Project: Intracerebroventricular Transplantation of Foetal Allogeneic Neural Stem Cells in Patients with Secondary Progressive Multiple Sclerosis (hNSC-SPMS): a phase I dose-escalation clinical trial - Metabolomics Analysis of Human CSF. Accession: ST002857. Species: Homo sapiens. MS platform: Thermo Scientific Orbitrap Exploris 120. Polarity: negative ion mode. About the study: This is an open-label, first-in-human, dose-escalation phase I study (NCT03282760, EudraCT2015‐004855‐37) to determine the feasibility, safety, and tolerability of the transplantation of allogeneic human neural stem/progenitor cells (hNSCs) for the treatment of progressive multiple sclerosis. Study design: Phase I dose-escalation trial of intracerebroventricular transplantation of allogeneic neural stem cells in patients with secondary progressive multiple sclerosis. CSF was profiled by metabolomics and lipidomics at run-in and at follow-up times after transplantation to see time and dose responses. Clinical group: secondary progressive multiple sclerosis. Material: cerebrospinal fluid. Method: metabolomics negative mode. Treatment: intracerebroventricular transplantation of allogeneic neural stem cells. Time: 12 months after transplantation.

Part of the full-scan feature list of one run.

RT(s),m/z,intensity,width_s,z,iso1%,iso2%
45,287.977,1.6e5,3,-,-,-
45,183.014,1.6e5,2,-,-,-
45,704.919,1.5e6,6,-,-,-
45,182.989,9.8e5,7,-,-,-
45,651.937,9.5e5,6,-,-,-
45,659.952,8.5e5,6,-,-,-
45,575.997,6.1e5,8,-,-,-
45,164.978,4.8e5,10,-,-,-
45,646.877,4.1e5,7,-,-,-
45,451.983,4.0e5,4,-,-,-
45,690.904,3.7e5,6,1,50,-
45,772.907,3.7e5,7,-,-,-
45,640.458,3.6e5,6,-,-,-
45,675.898,3.1e5,5,-,-,-
45,656.910,3.1e5,7,-,-,-
45,693.440,2.5e5,5,-,-,-
45,884.899,2.5e5,6,-,-,-
45,608.901,2.4e5,8,-,-,-
45,572.958,2.4e5,4,-,-,-
45,625.940,2.3e5,7,-,-,-
45,660.931,2.3e5,6,-,-,-
45,932.879,2.1e5,6,-,-,-
45,551.953,1.9e5,6,-,-,-
45,487.931,1.8e5,2,-,-,-
45,587.954,1.8e5,4,-,-,-
45,678.882,1.6e5,2,-,-,-
45,539.467,1.5e5,3,-,-,-
45,196.983,1.5e5,2,-,-,-
45,604.866,1.4e5,2,-,-,-
46,606.971,1.0e6,5,-,-,-
46,577.949,9.9e5,6,1,17,-
46,557.953,9.9e5,6,-,-,-
46,545.973,8.7e5,7,2,35,-
46,671.933,7.4e5,6,-,-,-
46,589.930,6.6e5,4,-,-,-
46,504.971,6.5e5,6,-,-,-
46,528.932,6.3e5,6,-,-,-
46,712.935,5.6e5,6,-,-,-
46,663.918,5.4e5,6,-,-,-
46,683.913,5.4e5,4,-,-,-
46,182.013,5.2e5,7,-,-,-
46,582.922,5.1e5,2,-,-,-
46,329.988,4.5e5,8,-,-,-
46,757.901,4.2e5,5,-,-,-
46,696.933,4.0e5,2,-,-,-
46,562.926,3.8e5,4,-,-,-
46,642.912,3.7e5,5,-,-,-
46,475.950,3.7e5,4,-,-,-
46,483.966,3.6e5,6,-,-,-
46,507.927,3.1e5,5,-,-,-
46,634.897,2.9e5,5,-,-,-
46,750.893,2.8e5,2,-,-,-
46,770.888,2.6e5,3,-,-,-
46,611.437,2.5e5,5,-,-,-
46,741.929,2.4e5,6,-,-,-
46,577.921,2.0e5,5,-,-,-
46,832.897,2.0e5,4,-,-,-
46,600.464,1.8e5,4,-,-,-
46,127.038,1.7e5,5,-,-,-
46,553.947,1.6e5,3,-,-,-
46,762.875,1.4e5,4,-,-,-
46,786.922,1.2e6,6,-,-,-
46,565.969,1.2e6,6,-,-,-
46,618.951,1.1e6,6,1,15,-
46,610.935,8.6e5,6,-,-,-
46,569.934,7.0e5,6,-,-,-
46,700.954,6.9e5,6,-,-,-
46,524.968,6.5e5,6,-,-,-
46,644.929,4.9e5,6,-,-,-
46,570.942,4.8e5,6,-,-,-
46,738.913,3.3e5,6,1,56,-
46,777.898,3.3e5,5,-,-,-
46,384.951,3.2e5,8,-,-,-
46,717.907,3.1e5,6,-,-,-
46,830.879,2.8e5,3,-,-,-
46,769.881,2.8e5,5,-,-,-
46,746.422,2.7e5,4,1,60,-
46,619.930,2.7e5,4,-,-,-
46,729.887,2.4e5,4,-,-,-
46,599.934,2.4e5,4,-,-,-
46,763.965,2.2e5,4,-,-,-
46,653.446,2.1e5,4,-,-,-
46,791.894,2.1e5,4,-,-,-
46,628.966,1.4e5,2,-,-,-
46,810.883,5.8e5,6,1,49,-
46,495.946,3.4e5,5,-,-,-
46,660.454,3.3e5,5,-,-,-
46,736.896,2.9e5,6,-,-,-
46,859.901,2.9e5,1,-,-,-
46,278.986,2.8e5,8,-,-,-
46,834.845,2.7e5,6,-,-,-
46,631.433,2.4e5,6,-,-,-
46,974.889,2.3e5,6,-,-,-
46,695.895,2.3e5,4,-,-,-
46,818.900,2.2e5,4,-,-,-
46,635.904,2.2e5,5,-,-,-
46,580.468,2.1e5,6,-,-,-
46,794.910,2.1e5,3,-,-,-
46,894.901,2.1e5,7,-,-,-
46,796.868,1.8e5,4,-,-,-
46,803.876,1.7e5,6,-,-,-
46,574.908,1.6e5,7,-,-,-
46,822.863,1.4e5,2,-,-,-
47,599.962,8.0e5,6,-,-,-
47,827.922,4.1e5,6,-,-,-
47,548.929,3.3e5,5,-,-,-
47,794.938,2.5e5,4,-,-,-
47,536.919,2.2e5,4,-,-,-
47,346.974,2.0e5,3,-,-,-
47,412.992,1.6e5,4,-,-,-
47,630.932,6.8e5,6,-,-,-
47,640.964,4.3e5,7,-,-,-
47,679.920,2.7e5,4,-,-,-
47,592.449,2.6e5,3,-,-,-
47,74.025,2.3e5,19,-,-,-
47,212.090,1.6e5,3,-,-,-
47,798.903,3.6e5,5,-,-,-
47,659.924,2.9e5,6,-,-,-
47,479.978,2.5e5,7,-,-,-
47,720.922,2.4e5,2,-,-,-
47,650.899,2.2e5,3,-,-,-
47,412.946,2.0e5,8,-,-,-
47,645.936,2.0e5,4,-,-,-
47,671.904,1.8e5,4,-,-,-
47,863.866,1.8e5,4,-,-,-
47,725.417,1.8e5,2,-,-,-
47,885.878,1.8e5,1,-,-,-
47,806.891,1.7e5,2,-,-,-
47,496.009,1.4e5,2,-,-,-
47,234.981,1.3e5,1,-,-,-
47,519.971,1.1e5,3,-,-,-
47,724.915,4.9e5,6,-,-,-
47,623.923,4.7e5,6,-,-,-
47,581.915,3.5e5,6,-,-,-
47,839.904,2.5e5,6,1,83,-
47,719.924,1.7e5,2,-,-,-
47,593.895,1.5e5,5,-,-,-
47,684.892,1.4e5,3,-,-,-
47,563.933,1.2e5,2,-,-,-
48,892.886,5.2e5,7,-,-,-
48,688.973,4.8e5,6,-,-,-
48,854.909,3.8e5,6,-,-,-
48,950.928,3.6e5,6,-,-,-
48,697.911,3.5e5,6,-,-,-
48,746.929,3.4e5,6,-,-,-
48,227.101,3.4e5,5,-,-,-
48,619.453,3.2e5,6,-,-,-
48,681.460,3.2e5,6,-,-,-
48,734.442,2.6e5,5,2,118,-
48,640.936,2.5e5,3,-,-,-
48,818.871,2.2e5,4,-,-,-
48,775.443,1.8e5,2,-,-,-
48,885.961,1.5e5,1,-,-,-
48,225.024,1.5e5,3,-,-,-
48,924.891,1.2e5,2,-,-,-
48,762.961,1.4e6,6,-,-,-
48,586.974,1.3e6,4,1,15,-
48,639.956,1.1e6,6,-,-,-
48,627.976,8.5e5,4,-,-,-
48,844.964,8.4e5,6,-,-,-
48,692.938,8.1e5,6,1,61,-
48,652.945,7.8e5,3,-,-,-
48,733.940,7.0e5,4,1,43,-
48,647.972,6.8e5,5,-,-,-
48,632.949,6.8e5,3,1,28,-
48,485.003,6.1e5,5,-,-,-
48,673.950,5.3e5,2,-,-,-
48,726.932,5.1e5,6,-,-,-
48,685.931,4.9e5,6,1,30,-
48,774.942,4.7e5,4,-,-,-
48,714.952,4.7e5,2,-,-,-
48,620.968,4.6e5,6,2,41,-
48,573.956,4.4e5,2,-,-,-
48,661.969,4.0e5,3,-,-,-
48,779.915,4.0e5,4,-,-,-
48,606.942,4.0e5,2,-,-,-
48,667.940,4.0e5,6,-,-,-
48,587.476,3.5e5,2,2,54,-
48,709.979,3.5e5,4,-,-,-
48,741.956,3.4e5,6,2,64,-
48,672.971,3.3e5,7,-,-,-
48,614.958,3.3e5,3,-,-,-
48,594.990,3.3e5,5,-,-,-
48,652.439,3.3e5,5,-,-,-
48,594.961,3.2e5,5,-,-,-
48,628.478,3.1e5,2,-,-,-
48,676.964,3.0e5,2,-,-,-
48,820.916,3.0e5,6,-,-,-
48,767.934,3.0e5,5,-,-,-
48,803.959,2.9e5,6,-,-,-
48,806.919,2.8e5,6,-,-,-
48,655.959,2.8e5,4,-,-,-
48,909.924,2.7e5,5,-,-,-
48,523.001,2.6e5,3,-,-,-
48,702.971,2.5e5,2,-,-,-
48,808.935,2.4e5,6,-,-,-
48,835.939,2.3e5,3,-,-,-
48,933.886,2.2e5,4,-,-,-
48,470.987,2.1e5,5,-,-,-
48,681.937,2.1e5,3,-,-,-
48,634.039,2.1e5,4,-,-,-
48,693.918,2.1e5,2,-,-,-
48,844.876,2.0e5,3,-,-,-
48,912.951,1.9e5,2,-,-,-
48,729.975,1.9e5,2,-,-,-
48,828.930,1.9e5,1,-,-,-
48,806.987,1.6e5,4,-,-,-
48,696.960,1.4e5,2,-,-,-
48,652.916,1.4e5,2,-,-,-
48,868.925,8.5e5,6,-,-,-
48,403.000,7.9e5,5,-,-,-
48,493.994,6.2e5,7,-,-,-
48,721.959,6.2e5,3,-,-,-
48,508.964,6.1e5,7,-,-,-
48,320.997,5.6e5,3,-,-,-
48,668.977,5.1e5,6,-,-,-
48,815.943,4.7e5,2,-,-,-
48,753.936,4.0e5,6,2,48,-
48,688.945,3.9e5,1,-,-,-
48,765.917,3.7e5,6,-,-,-
48,926.967,3.7e5,7,-,-,-
48,787.928,3.4e5,6,-,-,-
48,778.935,2.8e5,7,-,-,-
48,649.009,2.7e5,2,-,-,-
48,635.963,2.6e5,5,-,-,-
48,576.952,2.6e5,8,-,-,-
48,712.963,2.5e5,2,-,-,-
48,648.473,2.5e5,6,-,-,-
48,578.451,2.5e5,6,-,-,-
48,700.926,2.4e5,5,-,-,-
48,818.927,2.3e5,5,-,-,-
48,755.953,2.2e5,3,-,-,-
48,799.910,2.0e5,5,-,-,-
48,712.907,2.0e5,2,-,-,-
48,689.475,1.8e5,2,-,-,-
48,861.917,1.8e5,4,-,-,-
48,761.923,1.8e5,2,-,-,-
48,908.861,1.6e5,2,-,-,-
48,578.929,1.6e5,3,-,-,-
48,754.973,1.4e5,2,-,-,-
48,766.419,1.4e5,2,-,-,-
48,616.944,1.1e5,2,-,-,-
48,590.968,7.2e5,7,-,-,-
48,524.996,3.6e5,8,-,-,-
48,647.944,3.0e5,5,1,56,-
48,802.896,3.0e5,6,-,-,-
48,626.937,2.9e5,6,-,-,-
48,388.984,2.5e5,3,-,-,-
48,120.032,2.4e5,52,-,-,-
48,900.929,2.0e5,3,-,-,-
48,916.847,1.6e5,4,-,-,-
48,876.913,1.6e5,2,-,-,-
48,93.021,1.5e5,12,-,-,-
48,672.912,1.5e5,2,-,-,-
48,306.981,1.4e5,2,-,-,-
49,614.929,3.6e5,6,-,-,-
49,524.939,2.0e5,2,-,-,-
49,426.961,6.4e5,8,-,-,-
49,344.958,5.2e5,8,-,-,-
49,532.926,2.9e5,6,-,-,-
49,494.949,2.5e5,8,-,-,-
49,638.890,1.8e5,3,-,-,-
49,534.941,1.7e5,2,-,-,-
49,744.855,1.3e5,1,-,-,-
49,600.913,1.3e5,1,-,-,-
49,468.946,1.1e5,1,-,-,-
49,560.909,1.1e5,1,-,-,-
49,114.980,1.0e5,4,-,-,-
49,452.938,1.0e5,2,-,-,-
49,434.949,1.3e6,8,-,-,-
49,474.941,6.9e5,8,-,-,-
49,450.923,2.5e5,2,-,-,-
49,490.915,2.2e5,3,-,-,-
49,556.887,1.5e5,2,-,-,-
49,662.851,1.4e5,2,-,-,-
49,792.834,9.6e4,1,-,-,-
49,130.944,8.5e4,1,-,-,-
49,111.009,8.2e4,6,-,-,-
50,215.033,5.6e5,2,-,-,-
50,262.955,5.1e5,4,-,-,-
50,173.009,3.0e5,2,-,-,-
50,604.867,3.0e5,2,-,-,-
50,208.986,2.7e5,2,-,-,-
50,94.981,2.4e5,2,-,-,-
50,710.831,2.0e5,2,-,-,-
50,217.030,1.9e5,2,-,-,-
50,752.842,1.8e5,2,-,-,-
50,686.812,1.4e5,1,-,-,-
50,776.802,1.4e5,1,-,-,-
50,218.950,1.3e5,3,-,-,-
50,566.890,1.2e5,2,-,-,-
50,210.983,8.6e4,2,-,-,-
50,226.996,5.1e5,3,-,-,-
50,564.874,4.3e5,2,1,16,-
50,498.902,3.7e5,3,-,-,-
50,420.933,3.6e5,3,-,-,-
50,302.948,3.2e5,4,-,-,-
50,460.925,2.7e5,2,-,-,-
50,670.839,2.3e5,2,-,-,-
50,444.894,1.8e5,2,-,-,-
50,526.897,1.7e5,2,-,-,-
50,228.993,1.6e5,1,-,-,-
50,694.800,1.5e5,2,-,-,-
50,145.098,1.4e5,2,-,-,-
50,248.940,1.3e5,3,-,-,-
50,604.810,1.3e5,2,-,-,-
50,287.977,1.2e5,3,-,-,-
50,104.954,1.1e5,2,-,-,-
50,426.935,1.1e5,2,-,-,-
50,840.756,1.1e5,1,-,-,-
50,73.030,1.1e5,68,-,-,-
50,620.840,1.0e5,2,-,-,-
50,196.983,8.9e4,2,-,-,-
50,800.764,8.5e4,1,-,-,-
50,816.795,6.8e4,1,-,-,-
50,352.945,1.4e6,3,1,7,-
50,392.938,8.7e5,3,1,8,-
50,272.958,6.1e5,3,-,-,-
50,482.871,4.3e5,2,-,-,-
50,338.930,4.1e5,2,-,-,-
50,220.945,3.9e5,4,-,-,-
50,612.796,3.3e5,2,-,-,-
50,588.835,3.2e5,2,-,-,-
50,368.919,2.9e5,3,-,-,-
50,522.863,2.9e5,2,-,-,-
50,173.104,2.8e5,5,-,-,-
50,378.922,2.7e5,3,-,-,-
50,474.884,2.6e5,2,-,-,-
50,408.912,2.3e5,2,-,-,-
50,546.825,2.2e5,2,-,-,-
50,506.832,2.1e5,2,-,-,-
50,296.919,2.1e5,2,-,-,-
50,580.848,1.8e5,2,-,-,-
50,734.792,1.7e5,2,-,-,-
50,824.726,1.5e5,2,-,-,-
50,652.789,1.4e5,2,-,-,-
50,300.953,1.4e5,2,-,-,-
50,326.966,1.3e5,2,-,-,-
50,498.845,1.3e5,2,-,-,-
50,144.975,1.2e5,3,-,-,-
50,550.858,1.2e5,2,-,-,-
50,628.771,1.2e5,2,-,-,-
50,312.914,1.2e5,2,-,-,-
50,750.766,1.1e5,1,-,-,-
50,484.886,1.0e5,2,-,-,-
50,488.920,1.0e5,1,-,-,-
50,288.932,1.0e5,2,-,-,-
50,406.917,9.4e4,1,-,-,-
50,476.899,9.4e4,2,-,-,-
50,340.945,8.1e4,2,-,-,-
50,590.851,7.4e4,1,-,-,-
50,734.735,7.4e4,2,-,-,-
50,394.896,7.3e4,2,-,-,-
50,468.855,7.1e4,2,-,-,-
50,840.699,7.0e4,2,-,-,-
50,135.030,6.7e4,4,-,-,-
50,310.935,1.2e6,3,-,-,-
50,376.907,7.0e5,3,1,9,-
50,458.910,6.7e5,2,-,-,-
50,416.899,5.1e5,2,-,-,-
50,190.955,4.9e5,4,-,-,-
50,244.963,4.5e5,3,-,-,-
50,400.868,3.5e5,2,-,-,-
50,268.924,3.3e5,3,-,-,-
50,286.916,3.1e5,4,-,-,-
50,256.927,2.8e5,3,-,-,-
50,294.904,2.6e5,3,-,-,-
50,304.940,2.3e5,3,-,-,-
50,628.828,1.9e5,2,-,-,-
50,344.932,1.9e5,4,-,-,-
50,440.860,1.8e5,2,-,-,-
50,718.761,1.7e5,1,-,-,-
50,514.876,1.5e5,2,-,-,-
50,410.904,1.4e5,4,-,-,-
50,286.891,1.2e5,3,-,-,-
50,94.925,1.1e5,28,-,-,-
50,644.802,1.0e5,2,-,-,-
50,350.870,9.4e4,3,-,-,-
50,230.947,9.3e4,2,-,-,-
50,402.883,8.1e4,2,-,-,-
50,354.904,8.0e4,2,-,-,-
50,416.842,7.8e4,2,-,-,-
50,408.855,7.7e4,1,-,-,-
50,710.774,7.4e4,2,-,-,-
50,206.929,7.4e4,4,-,-,-
50,238.911,7.0e4,4,-,-,-
50,76.959,7.0e4,9,-,-,-
50,233.969,6.9e4,2,-,-,-
50,540.830,6.9e4,2,-,-,-
51,162.960,1.2e6,4,-,-,-
51,228.932,9.8e5,3,-,-,-
51,334.896,4.1e5,3,-,-,-
51,326.909,2.4e5,3,-,-,-
51,392.881,2.1e5,2,-,-,-
51,432.873,1.8e5,2,-,-,-
51,244.906,1.8e5,3,-,-,-
51,92.928,1.5e5,15,-,-,-
51,140.978,1.4e5,4,-,-,-
51,224.934,1.3e5,5,-,-,-
51,538.837,1.2e5,2,-,-,-
